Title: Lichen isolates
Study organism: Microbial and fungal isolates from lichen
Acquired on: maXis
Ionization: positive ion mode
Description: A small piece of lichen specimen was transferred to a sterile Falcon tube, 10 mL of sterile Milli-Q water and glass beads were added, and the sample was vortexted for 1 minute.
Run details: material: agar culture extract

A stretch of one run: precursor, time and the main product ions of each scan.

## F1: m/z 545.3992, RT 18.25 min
545.4025 : 100
123.0405 : 9
135.0056 : 9
194.1730 : 9
353.2441 : 9
226.9508 : 8
215.9456 : 8
280.1314 : 8
429.8959 : 8
497.3118 : 8
392.3075 : 7
241.0825 : 7
373.2212 : 7
245.1073 : 6
503.3485 : 6
505.9910 : 6
527.3203 : 6
122.0974 : 6

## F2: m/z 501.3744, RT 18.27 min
501.3751 : 100
226.9517 : 23
362.9227 : 6
499.3758 : 4
441.2942 : 4
203.9359 : 4
483.4292 : 3
337.1487 : 3
218.9246 : 3
320.8790 : 3
322.2960 : 3
487.8459 : 3
184.7904 : 3
295.9315 : 3
418.4150 : 3
435.3232 : 3
404.3192 : 3
479.4857 : 3

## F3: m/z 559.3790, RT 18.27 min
559.3797 : 100
303.1410 : 10
556.3944 : 10
239.1274 : 9
371.1633 : 9
406.4310 : 9
217.0527 : 8
128.9515 : 8
281.2921 : 8
460.3050 : 8
274.1873 : 8
511.8551 : 8
138.8953 : 7
514.0594 : 7
176.0624 : 7
339.9281 : 7
557.3854 : 7
441.3611 : 7

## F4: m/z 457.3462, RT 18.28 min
457.3493 : 100
455.3147 : 15
455.2710 : 13
416.0165 : 8
454.2914 : 8
185.0321 : 7
443.3537 : 7
161.0582 : 7
440.6506 : 7
348.3684 : 7
257.7841 : 6
231.2134 : 6
380.3142 : 6
372.1609 : 6
393.2030 : 6
329.1422 : 5
375.3199 : 5
426.3381 : 5

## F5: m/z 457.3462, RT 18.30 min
457.3495 : 100
455.3090 : 10
455.2666 : 6
165.0531 : 5
292.6842 : 4
210.2136 : 4
455.7428 : 4
200.0830 : 4
455.3944 : 4
155.9714 : 4
237.1400 : 4
339.9169 : 4
173.0776 : 4
256.9729 : 4
341.1362 : 4
418.9645 : 3
244.8424 : 3
251.7702 : 3

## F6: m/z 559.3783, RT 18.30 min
559.3807 : 100
513.4410 : 9
209.2061 : 8
533.7197 : 8
390.1737 : 8
527.3933 : 8
557.4195 : 8
269.2007 : 7
532.3596 : 7
226.9507 : 7
545.4534 : 7
555.8682 : 7
494.1433 : 6
537.8845 : 6
427.3370 : 6
489.0861 : 6
273.1796 : 6
398.2191 : 6

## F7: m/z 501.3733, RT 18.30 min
501.3715 : 100
226.9530 : 21
499.3744 : 9
129.0712 : 7
499.3097 : 7
425.7010 : 6
476.9044 : 6
263.1061 : 6
381.2811 : 6
436.2245 : 6
412.3101 : 5
158.9662 : 5
266.9651 : 5
307.2715 : 5
498.3642 : 5
256.8357 : 5
362.9215 : 5
338.2200 : 5

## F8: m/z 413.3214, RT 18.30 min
413.3246 : 100
349.1710 : 10
411.0017 : 7
367.2737 : 7
219.1247 : 6
226.9537 : 6
315.1609 : 6
317.2986 : 6
294.3073 : 6
345.2067 : 6
372.1606 : 6
173.0802 : 5
186.1130 : 5
371.1132 : 5
213.8595 : 5
411.2920 : 4

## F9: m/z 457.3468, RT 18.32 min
457.3490 : 100
455.3138 : 14
123.0405 : 6
329.1817 : 5
337.8504 : 5
184.8934 : 5
357.8940 : 5
437.0895 : 5
277.1447 : 5
416.2151 : 5
455.4328 : 5
179.1790 : 4
243.0302 : 4
393.1919 : 4
343.9948 : 4
429.8586 : 4
455.2033 : 4
191.1425 : 4

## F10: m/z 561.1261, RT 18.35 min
559.1306 : 100
559.3821 : 39
561.1293 : 28
187.2226 : 4
260.8899 : 3
236.8921 : 3
152.8750 : 3
399.2646 : 3
463.2947 : 3
250.0837 : 3
281.3055 : 3
373.8023 : 3
518.1696 : 3
526.6398 : 3
557.2540 : 3
558.3163 : 3
270.9606 : 3
430.0282 : 3

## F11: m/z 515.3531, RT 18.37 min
515.3513 : 100
455.3060 : 10
497.3883 : 8
485.2849 : 8
173.0798 : 7
495.3817 : 7
226.9711 : 7
292.2376 : 6
309.1436 : 6
415.2523 : 6
479.2489 : 6
513.4262 : 6
315.0012 : 6
382.3146 : 6
379.9405 : 6
383.1712 : 6
274.9681 : 5
495.4171 : 5

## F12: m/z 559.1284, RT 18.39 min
559.1317 : 100
226.9454 : 9
420.8912 : 6
557.3623 : 5
515.3185 : 5
517.3220 : 5
415.2207 : 5
505.7802 : 5
555.8373 : 5
556.6942 : 5
329.2430 : 5
557.2989 : 4
162.0496 : 4
489.3411 : 4
367.1934 : 4
448.2361 : 4
556.4125 : 4
172.1100 : 3

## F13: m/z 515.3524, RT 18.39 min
515.3516 : 100
226.9544 : 10
513.3776 : 8
496.8943 : 7
455.3220 : 7
510.3864 : 6
184.8849 : 6
441.2979 : 6
407.3097 : 6
469.3440 : 6
197.9826 : 6
205.2224 : 6
263.2513 : 6
225.1462 : 5
107.9683 : 5
506.7072 : 5
271.0094 : 5
494.5988 : 5

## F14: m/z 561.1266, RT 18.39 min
559.1298 : 100
559.3774 : 52
561.1335 : 41
557.9111 : 7
546.4878 : 7
363.9587 : 7
555.7319 : 7
225.1104 : 6
558.4330 : 6
557.2015 : 6
357.1600 : 6
281.2850 : 5
425.1425 : 5
479.2367 : 5
500.5657 : 5
445.2661 : 5
517.5620 : 5
524.7726 : 5

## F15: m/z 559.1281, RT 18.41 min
559.1322 : 100
555.8379 : 26
158.9631 : 20
226.9506 : 18
302.9200 : 16
173.0808 : 16
556.4028 : 15
229.0220 : 15
107.8612 : 14
497.4820 : 14
287.1917 : 13
517.9398 : 13
557.4196 : 13
218.9324 : 13
267.9555 : 13
333.2469 : 13
215.1603 : 13
513.6547 : 13

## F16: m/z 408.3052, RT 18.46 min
250.1763 : 100
221.1729 : 61
251.1779 : 19
362.3056 : 15
406.2922 : 15
266.1709 : 14
236.1606 : 11
206.1600 : 11
192.1347 : 10
222.1739 : 10
164.1086 : 9
267.1768 : 9
178.1164 : 7
278.1954 : 7
93.8921 : 7
408.3076 : 6
136.0835 : 6
206.1184 : 6

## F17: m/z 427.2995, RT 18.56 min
427.3023 : 100
226.9489 : 28
424.3680 : 9
388.9979 : 8
402.1892 : 8
425.2925 : 8
425.3719 : 8
182.9553 : 7
158.9633 : 7
377.2388 : 7
152.0665 : 6
337.2109 : 6
387.0080 : 6
410.1835 : 6
357.1568 : 6
388.3560 : 6
385.1726 : 5

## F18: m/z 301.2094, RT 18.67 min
301.2101 : 100
232.9788 : 6
133.0860 : 6
186.8466 : 6
187.9828 : 6
286.6847 : 5
221.1413 : 5
215.7728 : 5
286.2266 : 5
238.8869 : 4
259.8649 : 4
201.9593 : 4
200.9254 : 4
185.8847 : 4
299.1684 : 4

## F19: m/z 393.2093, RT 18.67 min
393.2076 : 100
391.2897 : 18
313.1605 : 9
391.2236 : 8
149.0258 : 8
334.2162 : 8
301.1581 : 8
165.0299 : 7
179.9361 : 7
368.1968 : 7
189.0047 : 7
369.2057 : 7
380.3484 : 7
173.0067 : 7
349.2263 : 7
291.3438 : 6
323.0461 : 6
350.8983 : 6

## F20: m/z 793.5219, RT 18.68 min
793.5306 : 100
791.7206 : 23
408.3028 : 17
250.1794 : 13
221.1741 : 12
658.1384 : 11
791.8025 : 10
217.1179 : 9
381.2770 : 9
747.4366 : 9
790.5425 : 9
351.1519 : 9
178.1226 : 9
220.1657 : 8
325.1314 : 8
564.8380 : 8
697.6207 : 8
774.7301 : 8

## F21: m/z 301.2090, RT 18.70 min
301.2113 : 100
201.9375 : 6
298.3468 : 6
184.8878 : 5
232.8566 : 4
165.8751 : 4
241.8156 : 4
258.2540 : 4
172.1546 : 3
205.0260 : 3
200.9343 : 3
229.7841 : 3
299.0829 : 3
195.8463 : 3
249.0963 : 3
299.1518 : 3
58.9627 : 3
242.1654 : 3

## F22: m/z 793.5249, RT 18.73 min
793.5285 : 100
791.7348 : 23
379.3177 : 15
240.2310 : 11
410.3173 : 11
461.4298 : 11
644.9176 : 10
372.2232 : 10
419.4141 : 10
377.1390 : 10
227.7797 : 10
747.4018 : 10
316.9806 : 9
686.9722 : 9
777.1341 : 9
252.8712 : 9
789.6401 : 9
217.1075 : 9

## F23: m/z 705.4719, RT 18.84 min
705.4774 : 100
226.9524 : 27
158.9654 : 20
362.9281 : 15
430.9098 : 14
301.2091 : 12
432.9127 : 10
498.9013 : 10
226.9089 : 9
380.1939 : 9
228.9582 : 8
437.1908 : 8
247.1495 : 8
530.8502 : 7
517.3498 : 7
68.1008 : 6
701.9657 : 6
443.2028 : 6

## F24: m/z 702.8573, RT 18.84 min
430.9117 : 100
226.9506 : 91
566.8874 : 48
554.9025 : 37
158.9631 : 37
601.4875 : 26
430.1726 : 26
301.2070 : 22
362.9261 : 22
254.1318 : 22
300.9756 : 21
436.9567 : 21
481.3572 : 20
498.9078 : 20
663.9426 : 20
699.5531 : 20
227.9685 : 19
311.1425 : 19

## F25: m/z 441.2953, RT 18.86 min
441.2988 : 100
315.1513 : 7
439.4236 : 7
438.2397 : 6
371.1651 : 5
273.1242 : 5
309.2010 : 5
285.8539 : 4
235.0274 : 4
361.2423 : 4
421.3560 : 4
439.1275 : 4
410.1677 : 4
207.0203 : 4
310.9007 : 4
422.5197 : 4
426.4989 : 4
193.2399 : 4

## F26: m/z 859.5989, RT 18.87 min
441.2971 : 100
442.2966 : 42
265.9621 : 15
583.8705 : 12
197.9831 : 11
430.9105 : 11
173.0779 : 10
301.2074 : 10
363.2007 : 10
442.3658 : 9
777.4163 : 9
447.8973 : 9
802.7637 : 9
193.7908 : 9
200.9458 : 9
685.5741 : 9
265.1461 : 8
463.0940 : 8

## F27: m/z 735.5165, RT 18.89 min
735.5231 : 100
252.8765 : 14
362.9231 : 13
441.2907 : 10
437.1828 : 9
226.9495 : 9
697.0449 : 9
92.1115 : 8
430.8989 : 7
532.0081 : 7
699.5023 : 7
385.0499 : 7
363.9414 : 7
688.7894 : 7
731.7414 : 7
173.0809 : 7
377.3984 : 7
705.4103 : 7

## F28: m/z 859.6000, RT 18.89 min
441.2976 : 100
442.3019 : 36
226.9503 : 16
65.0064 : 7
311.8636 : 7
498.9042 : 6
184.8208 : 6
270.9713 : 6
158.9615 : 6
301.2218 : 6
158.9791 : 6
857.8046 : 6
441.5131 : 6
453.1649 : 6
279.2571 : 6
670.0050 : 6
859.5959 : 6
443.2888 : 5

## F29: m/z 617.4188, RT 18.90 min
617.4254 : 100
441.3001 : 14
226.9493 : 13
480.9789 : 11
97.0429 : 10
262.1943 : 10
474.0637 : 10
557.4155 : 10
158.9698 : 10
237.1410 : 10
615.4594 : 9
614.3742 : 9
510.5743 : 9
600.5673 : 9
301.2102 : 9
615.2988 : 9
533.5425 : 8
614.7706 : 8

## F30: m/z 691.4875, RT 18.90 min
691.4924 : 100
226.9477 : 11
437.1911 : 10
362.9308 : 10
174.9529 : 10
513.6686 : 10
286.9930 : 10
366.3802 : 10
422.8890 : 9
357.2744 : 9
410.3539 : 9
129.9846 : 9
216.9237 : 9
229.1035 : 9
252.8760 : 9
263.1298 : 9
327.2400 : 9
557.4390 : 9

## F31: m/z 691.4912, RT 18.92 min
691.4979 : 100
226.9500 : 13
265.9583 : 12
689.5157 : 9
671.6425 : 9
488.8657 : 9
405.1203 : 8
420.8903 : 8
287.1136 : 8
442.3027 : 8
528.1301 : 8
311.2937 : 8
657.9155 : 7
609.4854 : 7
555.3530 : 7
555.8691 : 7
658.8910 : 7
369.1914 : 7

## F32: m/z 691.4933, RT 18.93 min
691.4940 : 100
226.9516 : 8
265.9590 : 8
302.9226 : 7
420.8829 : 6
457.2482 : 6
319.1734 : 6
689.4955 : 6
158.9625 : 5
200.9527 : 5
206.8825 : 5
653.4911 : 5
567.8939 : 5
343.2275 : 5
622.9229 : 5
661.9540 : 5
202.1690 : 5
344.6671 : 5

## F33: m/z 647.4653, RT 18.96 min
647.4702 : 100
444.8592 : 6
577.9121 : 6
612.4166 : 5
379.9105 : 5
226.9511 : 5
217.1143 : 5
362.9073 : 5
441.3023 : 5
442.8632 : 5
574.9542 : 5
634.8616 : 5
135.0056 : 5
256.9570 : 5
363.2076 : 5
165.9468 : 5
243.9370 : 5
495.0064 : 5

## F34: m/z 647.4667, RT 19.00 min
647.4686 : 100
217.1108 : 7
226.9509 : 6
630.5974 : 6
231.0624 : 5
194.1041 : 5
265.9617 : 5
643.9116 : 5
373.1527 : 4
379.9616 : 4
447.9316 : 4
613.8914 : 4
175.9623 : 4
576.9424 : 4
627.4078 : 4
203.8908 : 4
591.8381 : 4
123.1114 : 4

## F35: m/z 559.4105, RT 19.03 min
559.4175 : 100
225.1973 : 10
380.0233 : 8
557.2728 : 8
107.9623 : 7
330.8452 : 7
481.2612 : 7
556.8461 : 7
513.2340 : 7
518.9990 : 7
126.8492 : 7
149.0966 : 7
157.0322 : 7
555.7703 : 7
357.1417 : 6
437.2730 : 6
117.9785 : 6
129.9910 : 6

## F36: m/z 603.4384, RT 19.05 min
603.4423 : 100
226.9492 : 12
173.0807 : 9
601.5027 : 8
265.9644 : 7
158.0839 : 6
601.4702 : 6
369.1988 : 6
301.1540 : 5
130.9892 : 5
569.3512 : 5
601.5856 : 5
596.9175 : 5
329.8576 : 5
389.4156 : 4
455.2673 : 4
461.0013 : 4
527.7959 : 4

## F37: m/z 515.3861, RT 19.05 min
515.3880 : 100
226.9555 : 10
513.3737 : 10
206.9312 : 9
512.2919 : 8
512.4496 : 8
513.4459 : 7
158.9589 : 7
259.0991 : 7
502.8711 : 7
248.1894 : 6
369.7688 : 6
448.8858 : 6
258.3180 : 6
449.1642 : 6
366.0962 : 6
375.2581 : 6
513.3241 : 6

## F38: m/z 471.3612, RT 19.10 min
471.3632 : 100
469.3287 : 11
401.2682 : 7
265.9605 : 6
303.9391 : 5
439.4990 : 4
160.9701 : 4
226.9525 : 4
405.0046 : 4
468.3859 : 4
129.9844 : 4
141.1210 : 4
456.2880 : 4
219.9539 : 3
342.2776 : 3
461.5493 : 3
382.8537 : 3
402.2775 : 3

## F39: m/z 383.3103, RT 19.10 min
383.3119 : 100
101.9983 : 4
310.1468 : 4
127.0468 : 4
185.8556 : 3
344.9783 : 3
155.8376 : 3
286.3085 : 3
312.2816 : 3
315.2289 : 3
344.2689 : 3
345.9179 : 3

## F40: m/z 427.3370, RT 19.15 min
427.3391 : 100
226.9513 : 10
158.9624 : 3
385.2416 : 3
201.0561 : 2
300.9832 : 2
250.0024 : 2
360.9817 : 1
264.7786 : 1
219.2138 : 1
311.3188 : 1
372.9800 : 1
300.1758 : 1
328.1976 : 1
358.8596 : 1
385.0183 : 1
174.0115 : 1
251.8942 : 1

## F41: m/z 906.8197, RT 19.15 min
226.9536 : 100
634.8787 : 33
770.8562 : 23
702.8529 : 21
566.8844 : 19
417.1549 : 12
158.9631 : 12
485.3314 : 11
608.8920 : 11
250.9191 : 11
284.7213 : 11
629.2543 : 11
473.3528 : 11
493.3354 : 11
442.3121 : 10
577.2920 : 10
706.8641 : 10
679.0917 : 10

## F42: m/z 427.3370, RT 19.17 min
427.3385 : 100
226.9502 : 12
425.2659 : 3
226.2137 : 3
328.2508 : 2
242.9123 : 2
385.2319 : 2
424.2732 : 2
388.9913 : 2
398.7356 : 2
111.1201 : 2
370.3161 : 2
425.3492 : 2
158.9644 : 2
253.1586 : 2
271.0489 : 2
361.8244 : 2
307.0623 : 2

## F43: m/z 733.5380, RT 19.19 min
733.5428 : 100
226.9513 : 36
158.9659 : 18
430.9091 : 18
731.6989 : 17
471.1883 : 15
601.1937 : 14
731.6568 : 12
469.9320 : 11
170.0041 : 11
731.7380 : 11
442.3017 : 11
243.9407 : 11
249.1023 : 11
317.1459 : 11
313.1674 : 10
690.9764 : 10
286.1795 : 10

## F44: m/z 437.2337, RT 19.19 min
437.2319 : 100
265.9740 : 15
378.7898 : 15
327.7891 : 14
371.1548 : 14
378.8634 : 14
310.9279 : 13
202.1602 : 12
340.2910 : 12
435.2228 : 12
320.8578 : 12
315.1500 : 12
315.8535 : 11
258.8969 : 11
370.1281 : 11
253.2438 : 10
346.2314 : 10
357.3508 : 10

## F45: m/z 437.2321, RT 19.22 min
437.2353 : 100
339.3447 : 16
422.3613 : 15
57.9097 : 13
282.2834 : 13
371.1633 : 12
153.1355 : 12
435.2845 : 12
389.1631 : 11
167.1844 : 11
375.3573 : 11
417.2664 : 11
243.9395 : 11
414.4173 : 10
300.9574 : 10
321.3238 : 9
358.3602 : 9
399.1917 : 9

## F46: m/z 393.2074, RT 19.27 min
393.2061 : 100
158.9633 : 9
99.0526 : 7
391.3183 : 6
209.1212 : 5
259.1276 : 5
330.1861 : 5
391.2795 : 5
134.0936 : 5
227.9591 : 5
120.9805 : 5
131.0094 : 5
259.0539 : 5
296.1366 : 4
168.0376 : 4
258.0362 : 4
328.2469 : 4
391.2002 : 4

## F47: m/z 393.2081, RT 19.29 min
393.2088 : 100
391.1890 : 8
348.1679 : 8
129.9887 : 7
391.3110 : 7
291.0252 : 7
258.0974 : 6
294.0753 : 6
221.0264 : 6
232.9751 : 6
380.3065 : 6
301.9398 : 6
265.1052 : 6
158.9685 : 6
243.9248 : 5
226.9512 : 5

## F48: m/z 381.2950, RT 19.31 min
381.2974 : 100
215.0549 : 10
158.9637 : 9
330.2304 : 9
202.1212 : 9
298.2200 : 9
107.9664 : 9
315.1721 : 9
379.1993 : 8
312.1266 : 8
156.8777 : 7
181.0785 : 7
313.0133 : 7
379.0775 : 7
243.9441 : 6
226.9428 : 5

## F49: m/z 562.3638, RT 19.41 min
562.3675 : 100
559.3820 : 40
158.9644 : 17
430.9252 : 13
362.9231 : 10
549.0214 : 10
159.0291 : 10
560.3874 : 10
199.0939 : 7
294.9324 : 7
560.5198 : 7
269.2733 : 7
473.4177 : 7
498.3790 : 7
498.9115 : 7
560.2939 : 7
291.1515 : 7
441.2869 : 7

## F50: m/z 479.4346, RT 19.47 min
479.4376 : 100
441.2947 : 26
461.4276 : 22
321.3195 : 18
462.4268 : 13
463.4306 : 9
442.2952 : 9
421.3549 : 9
225.1358 : 8
226.9533 : 8
355.2663 : 7
95.0315 : 7
209.0836 : 7
476.2929 : 7
356.2687 : 7
446.3120 : 6
477.3287 : 6
173.0197 : 6

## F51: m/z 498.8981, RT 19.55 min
226.9503 : 100
496.3299 : 85
496.8300 : 37
158.9609 : 27
497.3303 : 22
455.3064 : 15
430.9023 : 14
441.2975 : 12
362.9328 : 10
456.3069 : 10
276.9428 : 8
327.2709 : 8
265.9615 : 7
269.1584 : 7
355.3385 : 7
431.2731 : 7
496.4559 : 7
311.1987 : 7

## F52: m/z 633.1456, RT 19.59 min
633.1458 : 100
226.9506 : 28
362.9268 : 28
430.9107 : 18
631.4420 : 12
158.9662 : 10
631.5683 : 7
431.9091 : 7
614.5402 : 6
566.9005 : 5
476.4257 : 5
454.6507 : 5
457.1069 : 5
90.9058 : 5
420.8628 : 4
425.4088 : 4
511.7909 : 4
561.4230 : 4

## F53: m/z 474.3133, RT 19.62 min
474.3159 : 100
471.3281 : 14
336.9254 : 9
421.3550 : 8
270.9944 : 7
259.9235 : 7
380.9632 : 6
405.1927 : 6
200.9507 : 6
472.3077 : 6
330.1436 : 6
463.8309 : 6
337.1434 : 6
374.9503 : 5
471.4144 : 5
411.1478 : 5
439.7492 : 5
158.9687 : 5

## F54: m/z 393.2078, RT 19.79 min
393.2074 : 100
249.1998 : 9
273.3441 : 8
329.2286 : 7
326.9503 : 7
391.1799 : 7
388.6655 : 7
215.0924 : 7
321.0855 : 6
347.2064 : 6
217.8127 : 6
372.0838 : 6
375.3234 : 6
207.8167 : 6

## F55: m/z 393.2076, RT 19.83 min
393.2077 : 100
297.2960 : 8
355.1286 : 7
279.9352 : 7
271.0721 : 7
391.1892 : 7
200.1002 : 7
322.9683 : 7
259.1089 : 6
279.0668 : 6
337.1306 : 6
377.3278 : 6
134.0962 : 6
257.0083 : 6
158.9586 : 6
174.9550 : 6
187.0648 : 6

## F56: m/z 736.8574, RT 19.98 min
226.9515 : 100
430.9102 : 28
265.9607 : 18
218.9236 : 17
294.9255 : 15
702.8661 : 13
362.9283 : 13
733.5277 : 13
703.8752 : 12
632.1112 : 11
125.8915 : 10
498.8982 : 10
183.8796 : 10
734.8669 : 10
175.9626 : 10
261.0054 : 9
120.9652 : 9
336.1624 : 9

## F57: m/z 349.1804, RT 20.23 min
349.1816 : 100
283.9120 : 6
137.0089 : 6
137.8839 : 6
190.8677 : 6
227.8724 : 6
341.2212 : 6
271.8591 : 6
294.8986 : 6
289.0018 : 5
220.9377 : 5
90.9858 : 5
318.9675 : 5

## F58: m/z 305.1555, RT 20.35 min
305.1578 : 100
280.8734 : 27
208.8857 : 13
190.8711 : 13
194.8700 : 13
262.8652 : 9
217.8629 : 9
197.1047 : 9
183.8125 : 8
174.8998 : 8
285.2719 : 8
224.1861 : 8
302.9195 : 8
130.8480 : 7
245.8934 : 7
193.8600 : 7
196.9650 : 7
252.8772 : 7
